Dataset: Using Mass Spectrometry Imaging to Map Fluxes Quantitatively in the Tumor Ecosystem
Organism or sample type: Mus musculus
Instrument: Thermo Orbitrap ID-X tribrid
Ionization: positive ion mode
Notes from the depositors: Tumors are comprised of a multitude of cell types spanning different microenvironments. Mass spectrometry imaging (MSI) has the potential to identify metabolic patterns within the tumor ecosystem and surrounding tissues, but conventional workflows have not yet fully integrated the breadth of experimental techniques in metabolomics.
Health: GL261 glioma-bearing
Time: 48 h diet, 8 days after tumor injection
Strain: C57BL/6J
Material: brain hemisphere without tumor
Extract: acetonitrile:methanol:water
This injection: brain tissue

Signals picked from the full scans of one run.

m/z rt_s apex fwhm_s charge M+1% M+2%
145.985 127 2.5e3 22 - - -
692.601 127 2.5e3 11 - - -
235.913 127 2.4e3 28 - - -
576.411 129 1.0e4 28 1 34 -
193.143 129 8.9e3 22 - - -
338.342 129 7.7e3 28 1 34 -
620.437 129 6.3e3 28 1 39 -
200.103 129 6.2e3 13 - - -
468.389 129 6.1e3 18 - - -
107.060 129 6.0e3 20 - - -
108.068 129 5.4e3 16 - - -
140.082 129 5.3e3 20 - - -
75.010 129 4.9e3 17 - - -
332.185 129 4.9e3 33 - - -
137.046 129 4.8e3 25 - - -
193.133 129 4.4e3 29 - - -
445.335 129 4.1e3 18 - - -
180.032 129 3.8e3 9 - - -
419.975 129 3.6e3 9 - - -
600.405 129 3.5e3 22 - - -
616.461 129 3.4e3 18 - - -
681.483 129 3.1e3 16 - - -
104.107 129 2.6e3 17 - - -
104.071 131 4.0e4 41 - - -
146.980 131 2.8e4 44 - - -
205.118 131 1.2e4 15 - - -
532.384 131 1.0e4 31 1 42 -
283.129 131 8.2e3 14 - - -
144.066 131 6.8e3 13 - - -
424.363 131 6.5e3 22 - - -
228.196 131 6.0e3 28 - - -
130.086 131 5.9e3 20 - - -
380.337 131 4.9e3 18 - - -
556.441 131 4.5e3 22 - - -
244.191 131 4.3e3 18 - - -
113.071 131 4.0e3 26 - - -
812.545 131 3.9e3 24 - - -
239.135 131 3.5e3 24 - - -
146.081 131 3.5e3 29 - - -
420.332 131 3.1e3 13 - - -
124.086 131 3.0e3 22 - - -
129.102 131 2.7e3 22 - - -
117.091 131 2.7e3 24 - - -
136.060 132 1.8e4 17 - - -
190.107 132 1.1e4 30 - - -
226.180 132 1.0e4 31 - - -
121.086 132 9.8e3 15 - - -
118.123 132 6.2e3 20 - - -
113.035 132 5.8e3 13 - - -
784.584 132 4.8e3 17 - - -
82.048 132 4.7e3 9 - - -
188.037 132 4.5e3 13 - - -
166.086 132 3.4e3 19 - - -
74.060 132 2.5e3 22 - - -
154.061 132 2.2e3 7 - - -
111.080 132 2.2e3 11 - - -
114.091 134 2.6e4 33 1 7 -
95.060 134 1.7e4 13 - - -
89.060 134 1.1e4 28 - - -
90.091 134 9.9e3 13 - - -
112.051 134 9.7e3 24 - - -
444.332 134 9.1e3 24 - - -
246.145 134 8.1e3 17 - - -
400.306 134 7.8e3 22 - - -
98.071 134 7.8e3 13 - - -
371.316 134 6.3e3 24 - - -
194.117 134 4.3e3 28 - - -
91.054 134 3.9e3 17 - - -
87.044 134 3.9e3 11 - - -
318.279 134 3.0e3 18 - - -
600.468 134 2.6e3 22 - - -
206.065 134 2.3e3 9 - - -
168.065 134 2.2e3 17 - - -
114.055 136 9.6e3 11 - - -
116.071 136 7.8e3 15 - - -
80.045 136 6.7e3 15 - - -
132.065 136 6.2e3 6 - - -
128.070 136 4.4e3 13 - - -
278.117 136 4.2e3 18 - - -
332.325 136 2.8e3 16 - - -
210.112 136 2.7e3 18 - - -
99.044 136 2.3e3 11 - - -
132.056 138 1.3e4 13 - - -
214.253 138 1.0e4 17 - - -
158.154 138 9.7e3 29 - - -
86.060 138 7.4e3 8 - - -
188.070 138 6.4e3 9 - - -
116.037 138 6.4e3 35 - - -
93.034 138 4.5e3 31 - - -
131.048 138 4.0e3 26 - - -
97.028 138 3.9e3 9 - - -
110.060 138 2.7e3 18 - - -
176.128 138 2.6e3 11 - - -
95.086 138 2.6e3 13 - - -
119.035 138 2.4e3 22 - - -
141.064 140 2.6e4 8 - - -
123.100 140 9.8e3 19 - - -
469.938 140 7.3e3 17 - - -
88.076 140 5.9e3 13 - - -
239.149 140 5.4e3 11 - - -
141.113 140 4.5e3 11 - - -
98.984 140 4.2e3 9 - - -
113.071 140 3.6e3 11 - - -
164.092 140 3.2e3 10 - - -
344.227 140 2.4e3 15 - - -
195.088 140 2.2e3 13 - - -
151.061 142 1.2e4 21 - - -
244.154 142 6.1e3 15 - - -
201.052 142 3.0e3 8 - - -
95.060 144 4.6e4 6 - - -
326.196 144 9.4e3 17 - - -
451.928 144 4.2e3 10 - - -
141.065 146 5.2e4 24 - - -
118.086 146 1.0e4 8 - - -
132.102 146 7.4e3 10 - - -
571.432 146 5.7e3 33 - - -
75.010 146 4.9e3 17 - - -
118.065 146 4.2e3 8 - - -
138.091 148 2.7e4 40 - - -
158.154 148 1.3e4 9 - - -
123.080 148 9.8e3 17 - - -
194.084 149 3.7e4 21 - - -
232.151 151 5.8e4 20 - - -
361.139 151 2.5e4 13 - - -
203.085 151 2.2e4 25 - - -
453.184 151 2.1e4 5 - - -
130.159 153 2.7e4 42 - - -
106.053 153 2.1e4 38 - - -
377.145 153 2.1e4 20 - - -
468.066 153 1.8e4 18 - - -
171.113 155 6.7e4 46 - - -
194.084 155 4.6e4 9 - - -
183.029 155 3.1e4 16 - - -
201.036 155 2.9e4 16 - - -
294.100 155 2.0e4 21 - - -
371.081 155 1.9e4 25 - - -
82.048 155 1.2e4 27 - - -
74.096 155 1.2e4 25 - - -
104.037 157 6.2e4 87 - - -
272.097 157 4.7e4 14 - - -
528.032 157 4.5e4 18 - - -
542.190 157 4.5e4 12 - - -
346.081 157 4.5e4 18 - - -
461.181 157 4.2e4 16 - - -
472.036 157 3.0e4 18 - - -
214.091 157 2.3e4 46 - - -
137.046 157 2.2e4 18 - - -
269.422 157 2.1e4 18 - - -
330.026 157 1.7e4 11 - - -
268.086 160 4.1e4 20 - - -
725.138 160 2.6e4 18 - - -
359.103 160 2.2e4 11 - - -
67.276 160 2.1e4 20 - - -
90.091 160 2.0e4 23 - - -
88.112 160 1.8e4 44 - - -
268.135 160 1.8e4 16 - - -
103.075 160 1.7e4 21 - - -
155.032 160 1.6e4 20 - - -
449.058 162 3.5e4 14 - - -
776.558 162 2.6e4 7 - - -
150.112 162 2.4e4 7 - - -
194.085 164 3.2e4 18 - - -
104.071 164 2.9e4 11 - - -
268.081 164 2.4e4 20 - - -
268.076 164 2.2e4 23 - - -
123.100 164 1.5e4 13 - - -
786.601 165 1.8e4 30 - - -
80.049 167 3.7e4 9 - - -
661.199 167 3.3e4 11 - - -
305.303 167 1.9e4 7 - - -
118.086 167 1.1e4 7 - - -
144.982 169 5.5e4 14 - - -
150.112 169 1.7e4 21 - - -
146.980 171 2.9e4 11 - - -
290.086 171 2.4e4 13 - - -
116.143 171 2.3e4 37 - - -
121.086 171 1.7e4 17 - - -
133.063 171 1.6e4 28 - - -
132.056 171 1.5e4 13 - - -
90.091 171 1.2e4 17 - - -
835.604 171 1.1e4 7 - - -
325.154 171 1.1e4 11 - - -
118.122 171 8.5e3 13 - - -
765.525 171 6.9e3 25 - - -
74.060 171 4.8e3 8 - - -
151.061 171 4.7e3 9 - - -
80.024 171 3.9e3 11 - - -
115.063 173 1.5e4 13 - - -
769.557 173 1.1e4 11 - - -
145.134 173 1.1e4 28 - - -
100.076 173 1.0e4 11 - - -
227.125 173 9.3e3 9 - - -
158.154 173 8.3e3 26 - - -
132.102 173 7.5e3 11 - - -
107.060 173 6.8e3 17 - - -
118.065 173 6.8e3 19 - - -
188.069 173 6.3e3 9 - - -
75.010 173 5.3e3 13 - - -
253.118 173 5.1e3 17 - - -
159.113 173 3.2e3 23 - - -
368.137 175 1.5e4 13 - - -
130.050 175 1.3e4 15 - - -
123.100 175 1.2e4 9 - - -
88.112 175 1.2e4 8 - - -
121.966 175 9.5e3 8 - - -
118.086 175 8.6e3 9 - - -
126.066 175 7.2e3 13 - - -
189.087 175 6.6e3 13 - - -
203.085 177 1.4e4 66 - - -
777.562 177 7.3e3 28 1 42 -
199.180 177 7.2e3 23 - - -
74.096 177 6.8e3 11 - - -
214.253 177 6.4e3 17 - - -
80.037 177 5.2e3 21 - - -
87.044 177 5.2e3 11 - - -
257.149 177 3.4e3 23 - - -
221.119 177 2.9e3 11 - - -
793.557 178 1.1e4 57 - - -
88.076 178 4.4e3 34 - - -
124.087 178 3.5e3 36 - - -
256.118 178 3.2e3 13 - - -
112.075 178 2.4e3 13 - - -
106.053 180 1.5e4 34 - - -
126.066 180 8.5e3 8 - - -
116.071 180 7.8e3 40 - - -
139.050 180 6.2e3 15 - - -
331.063 180 6.1e3 15 - - -
733.557 180 4.6e3 15 - - -
115.063 180 4.4e3 10 - - -
444.332 180 4.1e3 21 - - -
233.113 180 3.7e3 15 - - -
423.183 180 2.5e3 17 - - -
212.092 182 5.4e4 11 - - -
276.180 182 1.2e4 25 - - -
93.045 182 1.0e4 23 - - -
89.060 182 7.7e3 10 - - -
166.071 182 7.1e3 25 - - -
749.531 182 6.2e3 39 - - -
774.543 182 5.9e3 32 - - -
116.037 182 5.8e3 13 - - -
787.604 182 5.8e3 19 - - -
194.117 182 4.4e3 11 - - -
444.404 182 4.3e3 28 - - -
812.607 182 3.9e3 13 - - -
117.032 182 3.7e3 10 - - -
163.075 182 3.4e3 10 - - -
403.232 182 3.0e3 23 - - -
790.559 182 2.7e3 10 - - -
160.097 182 2.4e3 11 - - -
169.086 182 2.3e3 13 - - -
218.135 184 2.1e4 11 - - -
121.966 184 8.2e3 13 - - -
83.060 184 8.0e3 17 - - -
80.024 184 6.4e3 32 - - -
763.603 184 4.0e3 59 - - -
220.099 184 3.4e3 17 - - -
228.196 184 3.4e3 17 - - -
391.960 184 3.1e3 11 - - -
158.044 184 2.7e3 10 - - -
838.549 184 2.7e3 9 - - -
166.072 186 6.2e4 15 1 9 -
330.060 186 5.3e4 19 - - -
146.980 186 2.6e4 26 - - -
271.092 186 2.3e4 15 - - -
158.117 186 9.6e3 9 - - -
179.048 186 9.5e3 13 - - -
267.059 186 7.1e3 13 - - -
107.060 186 6.7e3 30 - - -
123.080 186 6.4e3 13 - - -
240.142 186 6.3e3 9 - - -
111.055 186 6.1e3 24 - - -
82.048 186 6.1e3 22 - - -
74.060 186 5.8e3 17 - - -
90.021 186 5.6e3 13 - - -
274.164 186 5.2e3 15 - - -
790.537 186 4.6e3 34 - - -
790.622 186 3.2e3 11 - - -
692.602 186 3.1e3 13 - - -
172.133 186 2.9e3 9 - - -
312.362 186 2.7e3 10 - - -
128.082 186 2.6e3 13 - - -
154.123 186 2.4e3 13 - - -
338.341 186 2.3e3 10 - - -
245.077 188 1.1e4 11 - - -
219.094 188 9.8e3 15 - - -
228.098 188 8.4e3 13 - - -
112.051 188 8.2e3 13 - - -
292.103 188 5.7e3 21 - - -
118.123 188 5.5e3 15 - - -
74.096 188 5.5e3 21 - - -
759.573 188 5.2e3 11 - - -
152.057 188 4.8e3 32 - - -
113.034 188 4.5e3 17 - - -
126.055 188 4.2e3 21 - - -
250.051 188 2.8e3 21 - - -
140.034 188 2.4e3 10 - - -
258.145 188 2.3e3 11 - - -
150.113 190 2.9e4 11 1 10 -
113.035 190 2.7e4 11 - - -
130.159 190 2.0e4 24 1 12 -
184.060 190 1.7e4 17 - - -
190.107 190 1.4e4 26 - - -
114.091 190 1.4e4 15 - - -
110.035 190 1.2e4 7 - - -
427.028 190 5.3e3 9 - - -
346.110 190 3.6e3 13 - - -
497.132 190 2.7e3 7 - - -
122.071 190 2.2e3 17 - - -
242.284 190 2.2e3 11 - - -
138.091 192 1.9e4 23 - - -
84.044 192 1.3e4 13 - - -
274.092 192 1.1e4 21 - - -
132.102 192 1.0e4 24 - - -
449.010 192 9.7e3 17 - - -
195.123 192 7.2e3 38 - - -
110.071 192 6.4e3 11 - - -
381.115 192 5.3e3 7 - - -
228.123 192 3.2e3 17 - - -
172.097 192 3.2e3 15 - - -
218.135 194 6.0e4 19 1 7 -
466.098 194 3.1e3 13 - - -
162.112 194 2.7e3 17 - - -
241.080 195 3.0e4 19 - - -
198.087 195 2.0e4 17 - - -
138.041 195 1.3e4 17 - - -
137.034 195 1.2e4 9 - - -
563.066 195 9.0e3 13 - - -
158.118 195 7.4e3 9 - - -
201.087 195 5.7e3 21 - - -
103.075 195 5.7e3 11 - - -
585.049 195 4.9e3 9 - - -
80.037 195 2.9e3 23 - - -
324.128 195 2.7e3 13 - - -
119.035 197 5.3e4 17 - - -
110.035 197 3.4e4 15 - - -
161.092 197 1.6e4 7 - - -
90.091 197 1.3e4 30 - - -
241.151 197 1.3e4 17 - - -
112.050 197 1.2e4 11 - - -
240.109 197 1.2e4 19 - - -
94.040 197 1.2e4 13 - - -
116.143 197 1.0e4 28 - - -
239.106 197 9.1e3 9 - - -
123.100 197 9.0e3 9 - - -
158.154 197 8.7e3 17 - - -
89.060 197 8.6e3 9 - - -
404.143 197 7.3e3 17 - - -
121.966 197 6.6e3 13 - - -
274.082 197 4.6e3 11 - - -
85.028 197 3.9e3 19 - - -
229.155 199 5.4e4 24 1 11 -
439.353 199 4.9e4 36 1 27 -
295.066 199 1.6e4 11 - - -
84.044 199 1.2e4 7 - - -
172.060 199 1.1e4 11 - - -
226.082 199 1.1e4 19 - - -
120.081 199 1.1e4 21 - - -
175.002 199 8.1e3 13 - - -
217.118 199 7.1e3 15 - - -
160.031 199 6.7e3 11 - - -
118.122 199 6.6e3 11 - - -
342.336 199 5.1e3 24 - - -
137.006 199 5.0e3 9 - - -
335.006 199 4.9e3 17 - - -
75.010 199 4.4e3 15 - - -
105.040 199 3.8e3 26 - - -
202.144 199 3.3e3 19 - - -
139.123 199 3.2e3 24 - - -
98.071 199 2.8e3 17 - - -
307.151 199 2.4e3 13 - - -
159.026 201 1.7e4 15 - - -
187.108 201 1.1e4 7 - - -
88.112 201 9.5e3 8 - - -
239.994 201 3.5e3 26 - - -
656.434 201 3.3e3 21 - - -
241.151 203 1.4e4 29 - - -
114.091 203 1.3e4 15 - - -
229.151 203 5.7e3 26 - - -
139.061 203 4.3e3 8 - - -
90.055 203 3.5e3 9 - - -
132.138 203 3.4e3 30 - - -
191.103 205 4.5e3 28 - - -
86.096 205 4.4e3 19 - - -
310.139 205 4.3e3 13 - - -
259.176 205 3.4e3 8 - - -
115.070 205 2.9e3 31 - - -
120.080 207 5.6e4 10 - - -
334.338 207 7.7e3 49 - - -
221.113 207 7.7e3 17 - - -
172.116 207 6.6e3 11 - - -
284.294 207 3.7e3 23 - - -
81.044 209 4.5e4 30 - - -
130.159 209 2.6e4 17 - - -
86.060 209 6.8e3 8 - - -
199.180 209 6.6e3 32 - - -
129.066 209 6.2e3 13 - - -
90.021 209 5.9e3 27 - - -
151.096 209 5.6e3 10 - - -
108.068 209 4.7e3 13 - - -
141.066 209 4.6e3 34 - - -
